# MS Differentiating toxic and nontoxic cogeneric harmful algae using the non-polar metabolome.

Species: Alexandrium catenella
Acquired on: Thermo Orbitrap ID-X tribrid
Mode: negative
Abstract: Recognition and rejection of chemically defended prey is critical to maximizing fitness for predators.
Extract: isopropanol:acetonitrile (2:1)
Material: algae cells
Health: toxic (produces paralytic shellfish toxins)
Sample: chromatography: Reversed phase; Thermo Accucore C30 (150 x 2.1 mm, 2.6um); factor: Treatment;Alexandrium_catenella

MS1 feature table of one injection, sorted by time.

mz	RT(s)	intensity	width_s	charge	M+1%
417.192	54	1.1e5	8	-	-
432.175	54	1.1e5	7	-	-
273.081	54	1.0e5	8	-	-
177.092	54	1.0e5	7	-	-
345.170	54	9.7e4	6	-	-
354.164	54	9.1e4	3	-	-
163.840	54	5.4e5	9	-	-
165.837	54	5.1e5	9	-	-
725.354	54	3.4e5	14	1	43
386.103	54	3.2e5	6	1	18
739.334	54	1.9e5	11	-	-
173.436	54	1.8e5	14	-	-
433.145	54	1.6e5	6	-	-
205.087	54	1.3e5	11	-	-
331.155	54	1.3e5	9	-	-
271.109	54	1.2e5	6	-	-
163.897	54	1.2e5	9	-	-
695.344	54	1.1e5	9	-	-
329.160	54	1.1e5	6	-	-
339.163	54	1.0e5	6	-	-
183.103	54	1.0e5	9	-	-
239.129	54	1.0e5	8	-	-
185.082	54	9.4e4	4	-	-
751.339	54	9.2e4	6	-	-
453.213	54	8.9e4	5	-	-
257.820	55	2.9e5	7	-	-
425.179	55	1.9e5	10	-	-
307.122	55	1.8e5	7	-	-
167.834	55	1.7e5	11	-	-
466.194	55	1.6e5	6	-	-
246.960	55	1.6e5	15	-	-
387.181	55	1.4e5	11	-	-
348.110	55	1.3e5	7	-	-
245.119	55	1.0e5	11	-	-
709.359	55	5.1e5	17	1	50
431.171	55	2.9e5	9	-	-
415.161	55	2.7e5	7	-	-
301.119	55	2.0e5	8	-	-
383.153	55	1.8e5	8	-	-
317.139	55	1.4e5	9	-	-
529.139	55	1.4e5	6	-	-
467.188	55	1.3e5	9	-	-
569.260	55	1.2e5	7	-	-
393.192	55	1.0e5	15	-	-
707.344	56	3.5e5	21	1	42
170.833	56	2.5e5	17	-	-
587.270	56	2.1e5	9	-	-
307.155	56	1.6e5	9	-	-
467.154	56	1.6e5	8	-	-
513.144	56	1.4e5	7	-	-
1551.032	56	1.3e5	4	-	-
745.300	56	1.1e5	7	-	-
181.087	56	1.1e5	13	-	-
415.176	56	1.1e5	13	-	-
295.155	56	9.7e4	9	-	-
227.129	56	9.4e4	7	-	-
740.337	56	8.8e4	13	-	-
269.122	56	4.4e5	6	1	16
441.177	56	1.7e5	8	-	-
271.146	56	1.1e5	6	-	-
159.975	57	3.1e5	24	-	-
571.276	57	2.8e5	9	-	-
297.138	57	2.0e5	6	-	-
433.208	57	1.2e5	9	-	-
389.197	57	1.1e5	11	-	-
617.190	57	9.9e4	4	-	-
447.135	57	9.2e4	7	-	-
221.082	58	4.9e5	7	1	19
464.119	58	3.4e5	7	1	26
475.219	58	2.2e5	8	-	-
755.329	58	1.5e5	20	1	57
547.187	58	9.0e4	7	-	-
249.153	58	3.6e5	5	-	-
975.488	58	9.7e4	8	-	-
327.145	59	3.1e5	14	-	-
235.134	59	2.2e5	9	-	-
501.196	59	1.7e5	9	1	29
659.322	59	1.3e5	13	-	-
288.937	59	1.1e5	20	-	-
588.274	59	1.0e5	6	-	-
371.186	59	9.8e4	9	-	-
413.122	59	9.0e4	5	-	-
209.118	59	9.0e4	6	-	-
333.126	59	8.7e4	7	-	-
373.150	59	4.4e5	11	1	20
340.140	59	1.4e5	9	1	31
285.117	59	1.4e5	11	-	-
820.519	59	1.3e5	4	-	-
282.135	60	1.3e5	7	-	-
375.217	60	9.2e4	10	-	-
632.365	60	2.3e5	11	-	-
160.842	60	2.2e5	2	-	-
303.160	60	1.6e5	11	-	-
1550.032	60	1.4e5	6	-	-
418.974	61	2.5e5	6	-	-
437.143	61	1.2e5	6	-	-
821.021	61	1.1e5	9	-	-
1227.784	61	1.0e5	9	1	63
1067.702	61	3.4e5	11	-	-
1273.790	61	1.4e5	11	1	66
347.153	61	1.2e5	11	-	-
182.987	61	1.2e5	8	-	-
421.254	61	1.1e5	9	-	-
156.981	62	1.2e5	22	-	-
174.956	63	2.4e5	36	-	-
705.328	63	1.3e5	15	-	-
298.128	63	9.6e4	8	-	-
374.245	63	2.3e5	8	-	-
638.354	63	1.5e5	17	-	-
257.155	63	1.3e5	8	-	-
267.161	63	1.0e5	10	-	-
333.171	63	9.9e4	16	-	-
629.153	63	9.5e4	12	-	-
209.004	63	8.9e4	17	-	-
309.171	64	1.8e5	17	1	27
724.342	64	1.7e5	15	-	-
437.201	64	9.1e4	12	-	-
180.066	64	8.8e4	6	-	-
420.251	64	5.5e5	8	-	-
297.125	64	4.3e5	8	-	-
488.239	64	2.3e5	8	1	24
1243.779	64	1.2e5	8	1	69
351.181	65	2.4e5	9	1	25
294.179	65	2.1e5	8	-	-
701.174	65	1.4e5	14	1	58
717.169	65	1.1e5	16	-	-
295.137	65	9.7e4	10	-	-
387.286	65	2.4e5	7	1	33
407.169	66	2.1e5	6	1	22
291.161	66	8.9e4	18	-	-
236.106	66	1.3e5	8	-	-
261.150	67	1.0e5	11	-	-
622.359	68	2.2e5	20	-	-
629.369	68	9.4e4	8	-	-
512.961	68	4.1e5	7	1	13
239.129	68	1.5e5	8	-	-
267.114	69	1.0e5	7	-	-
309.153	69	2.8e5	15	1	20
468.971	69	9.9e4	7	-	-
421.155	70	3.9e5	9	1	24
242.083	70	2.1e5	7	1	21
441.192	70	1.4e5	14	1	24
555.169	70	8.9e4	12	-	-
545.163	71	1.9e5	7	1	28
661.396	71	1.0e5	13	1	53
283.138	71	1.0e5	10	-	-
275.166	71	9.5e4	11	-	-
707.305	73	4.2e5	9	1	37
785.321	73	3.2e5	9	1	38
1097.713	73	2.8e5	7	-	-
249.150	73	2.1e5	7	-	-
173.926	73	1.9e5	32	-	-
651.333	73	8.9e4	3	-	-
785.309	73	8.8e4	7	1	58
671.328	74	2.7e5	8	-	-
263.166	74	2.2e5	8	1	23
590.250	74	1.6e5	8	1	36
1051.707	74	1.4e5	7	1	70
313.239	74	1.3e5	14	-	-
831.312	74	1.6e5	9	1	45
421.223	74	1.1e5	11	-	-
969.489	74	1.1e5	6	-	-
459.203	74	9.2e4	12	-	-
699.158	75	3.5e5	14	1	53
360.275	75	1.8e5	8	-	-
937.484	75	9.8e4	7	1	49
1391.685	75	9.5e4	7	1	69
723.375	75	3.0e5	20	1	47
672.332	75	1.1e5	8	-	-
837.352	75	1.0e5	8	1	57
357.207	75	1.0e5	14	-	-
392.162	75	8.7e4	6	-	-
1068.706	76	2.3e5	6	1	47
833.327	76	1.9e5	8	-	-
1116.709	76	1.7e5	6	1	49
509.332	76	1.5e5	9	-	-
477.175	76	1.0e5	10	-	-
363.181	76	9.4e4	6	-	-
305.176	76	9.4e4	8	-	-
299.159	76	9.3e4	4	-	-
940.503	76	9.7e4	5	-	-
193.927	76	8.8e4	11	-	-
168.836	77	1.5e5	6	-	-
504.319	78	1.4e5	5	-	-
834.331	78	1.0e5	8	-	-
509.222	78	8.9e4	8	1	41
709.321	79	4.5e5	8	1	41
787.337	79	4.1e5	9	1	55
673.344	79	3.5e5	9	1	35
939.500	79	2.0e5	6	-	-
518.968	79	1.8e5	6	-	-
551.255	79	1.3e5	9	-	-
733.146	79	1.2e5	16	-	-
971.505	79	1.9e5	8	1	69
200.859	79	1.7e5	22	-	-
277.185	79	1.6e5	10	-	-
239.068	79	1.1e5	10	-	-
1393.701	80	1.3e5	3	1	65
379.195	80	1.3e5	12	1	38
367.191	80	1.3e5	6	-	-
775.431	80	3.2e5	5	1	46
293.140	80	1.2e5	9	-	-
359.222	80	1.1e5	13	-	-
365.197	81	9.8e4	9	-	-
554.333	81	1.6e5	9	1	38
312.172	82	4.9e5	4	-	-
1229.633	82	1.3e5	4	1	75
373.202	83	2.2e5	9	1	24
652.297	83	1.3e5	8	-	-
173.435	83	1.3e5	9	-	-
413.182	83	1.1e5	10	-	-
212.911	83	1.0e5	8	-	-
610.286	83	1.0e5	8	-	-
667.168	83	8.9e4	9	-	-
291.008	83	1.4e5	59	-	-
817.386	83	1.1e5	8	1	52
435.185	83	9.9e4	5	-	-
355.191	83	8.8e4	8	-	-
493.227	84	4.4e5	6	1	35
671.263	84	1.9e5	4	-	-
623.256	84	1.5e5	7	1	35
627.211	84	1.4e5	8	1	35
893.400	84	9.3e4	13	-	-
309.174	84	5.2e5	2	-	-
325.238	84	8.9e4	11	-	-
833.403	85	2.1e5	8	1	39
273.187	85	1.3e5	7	-	-
572.271	85	5.6e5	8	1	40
819.457	85	2.1e5	6	1	62
1055.536	85	1.3e5	7	1	45
1016.617	86	3.9e5	7	1	53
1099.709	86	2.4e5	6	1	95
548.254	86	2.0e5	7	-	-
667.264	86	1.8e5	7	1	40
277.145	86	1.0e5	6	-	-
847.376	86	9.3e4	3	-	-
535.273	86	8.7e4	8	-	-
645.343	86	2.6e5	9	1	45
1019.559	86	1.6e5	6	1	47
275.169	86	1.1e5	6	-	-
317.116	86	9.6e4	7	-	-
658.204	86	8.9e4	7	-	-
407.153	86	8.8e4	6	-	-
525.327	86	8.6e4	17	-	-
323.168	87	2.0e5	11	-	-
835.467	87	1.5e5	7	1	59
1051.707	88	3.4e5	7	1	79
1363.883	88	1.3e5	4	1	57
173.435	88	1.2e5	18	-	-
1037.497	88	8.6e4	17	-	-
415.318	89	1.5e5	6	1	28
683.163	89	1.5e5	5	-	-
635.214	89	1.4e5	6	1	40
558.327	89	1.2e5	9	1	43
568.963	89	9.6e4	7	-	-
671.163	89	9.0e4	13	1	61
671.274	89	3.9e5	6	1	41
279.164	89	1.8e5	9	-	-
312.168	89	1.4e5	11	-	-
653.318	89	1.2e5	9	-	-
508.314	89	1.0e5	8	-	-
478.272	90	3.2e5	10	1	30
735.336	90	1.1e5	8	-	-
574.286	90	9.8e4	7	-	-
547.269	90	3.7e5	7	1	32
1206.701	90	1.2e5	5	1	76
1011.536	90	1.1e5	7	-	-
580.349	91	5.0e5	8	1	41
823.467	91	4.2e5	6	1	48
233.155	91	1.8e5	7	-	-
291.200	91	1.7e5	9	-	-
379.156	91	1.3e5	8	-	-
721.365	91	1.3e5	7	1	42
813.353	91	1.2e5	6	-	-
551.195	91	1.1e5	10	-	-
501.036	91	9.0e4	5	-	-
511.292	92	1.5e5	8	1	32
751.406	92	1.5e5	15	1	46
623.344	92	1.5e5	4	-	-
688.425	92	1.4e5	6	1	48
405.228	92	1.2e5	6	-	-
671.349	93	4.7e5	8	1	42
1018.632	93	3.3e5	5	1	59
544.745	93	3.0e5	7	1	20
422.255	93	2.4e5	6	1	25
314.168	93	2.1e5	9	-	-
479.212	93	1.9e5	13	-	-
556.348	93	1.5e5	8	1	32
173.436	93	1.1e5	7	-	-
536.233	93	1.1e5	6	-	-
873.428	93	1.1e5	13	-	-
669.383	93	9.5e4	5	-	-
540.749	93	2.5e5	7	1	29
291.161	93	2.0e5	7	-	-
620.313	93	1.3e5	7	1	35
1025.479	93	1.2e5	13	-	-
490.243	94	2.3e5	6	1	32
575.324	94	1.3e5	9	-	-
376.249	94	1.0e5	7	-	-
509.331	94	9.6e4	9	-	-
496.306	94	4.7e5	7	1	23
560.343	94	2.2e5	8	1	37
401.254	94	1.4e5	8	-	-
1035.656	94	1.1e5	6	1	66
546.743	94	9.6e4	5	-	-
538.751	94	9.2e4	7	-	-
654.264	94	8.6e4	9	-	-
542.747	95	4.6e5	7	1	15
636.291	95	1.1e5	6	-	-
1429.005	95	1.1e5	4	1	119
574.320	95	4.3e5	8	-	-
786.520	95	9.8e4	8	1	50
481.258	95	9.4e4	7	-	-
609.256	95	8.9e4	8	-	-
343.227	96	3.4e5	9	1	32
1067.701	96	2.1e5	7	1	61
869.418	96	1.6e5	9	1	47
221.155	96	1.4e5	4	-	-
383.280	96	9.1e4	11	-	-
881.418	97	1.4e5	7	1	72
590.354	98	1.8e5	8	-	-
383.223	98	4.5e5	7	1	29
1051.707	98	3.0e5	5	1	65
618.959	98	1.1e5	5	-	-
1019.486	98	1.0e5	4	1	40
583.038	98	8.7e4	31	-	-
477.271	98	8.7e4	8	-	-
226.995	99	1.2e5	16	-	-
861.410	99	2.6e5	22	-	-
883.434	99	1.5e5	4	1	37
341.212	99	1.2e5	8	-	-
273.017	99	1.1e5	23	-	-
469.030	99	9.9e4	11	-	-
653.086	100	9.5e4	3	-	-
566.354	100	3.3e5	5	1	27
341.004	100	1.3e5	41	-	-
895.434	101	1.3e5	8	-	-
249.150	101	1.2e5	7	-	-
323.013	101	1.1e5	30	-	-
397.227	101	4.7e5	8	1	22
618.960	101	1.8e5	4	-	-
771.381	101	1.5e5	6	1	40
308.998	102	1.1e5	59	-	-
241.011	102	9.5e4	23	-	-
546.345	102	4.8e5	5	1	33
596.336	102	4.3e5	7	1	28
397.238	102	3.6e5	6	1	34
411.254	102	1.5e5	6	-	-
259.002	102	1.3e5	24	-	-
537.308	102	1.3e5	6	1	35
720.344	102	1.2e5	7	-	-
788.975	102	1.1e5	6	-	-
1235.720	102	1.0e5	4	1	53
742.340	102	8.6e4	8	-	-
674.352	103	4.9e5	8	1	37
1144.680	103	2.6e5	4	1	75
612.330	103	2.1e5	6	1	37
328.183	103	1.8e5	9	-	-
337.184	103	1.5e5	13	-	-
862.414	103	1.4e5	25	-	-
532.350	103	9.4e4	7	-	-
441.253	104	3.1e5	6	1	19
1447.918	104	1.1e5	2	1	66
854.546	104	1.0e5	6	1	86
736.323	104	9.6e4	9	-	-
863.499	104	2.8e5	4	1	49
357.207	104	2.2e5	7	1	22
774.452	104	1.9e5	4	1	56
455.014	104	1.3e5	21	-	-
323.190	104	1.1e5	4	-	-
505.011	104	8.9e4	39	-	-
234.150	105	4.5e5	5	1	16
573.283	105	2.5e5	7	1	36
697.290	105	2.3e5	8	1	43
485.280	105	2.0e5	6	1	25
608.243	105	2.0e5	4	1	43
393.172	105	2.0e5	7	-	-
651.376	105	1.8e5	4	-	-
971.535	105	1.4e5	4	-	-
305.216	105	9.9e4	7	-	-
355.285	105	9.8e4	17	-	-
529.306	105	1.3e5	5	-	-
666.386	106	4.5e5	4	1	34
577.301	106	2.6e5	7	1	44
559.312	106	1.9e5	4	1	27
534.330	106	1.2e5	4	-	-
519.027	106	9.1e4	56	-	-
297.244	106	4.3e5	3	1	17
197.808	106	2.1e5	4	-	-
373.010	106	1.6e5	40	-	-
173.435	106	1.4e5	22	-	-
863.426	106	1.0e5	7	-	-
300.992	106	9.1e4	9	-	-
619.019	106	8.9e4	16	-	-
250.145	107	3.2e5	5	1	24
642.386	107	1.9e5	7	1	41
717.349	107	1.6e5	6	1	45
195.811	107	1.5e5	3	-	-
1054.513	107	1.3e5	16	-	-
1022.505	107	1.2e5	19	1	95
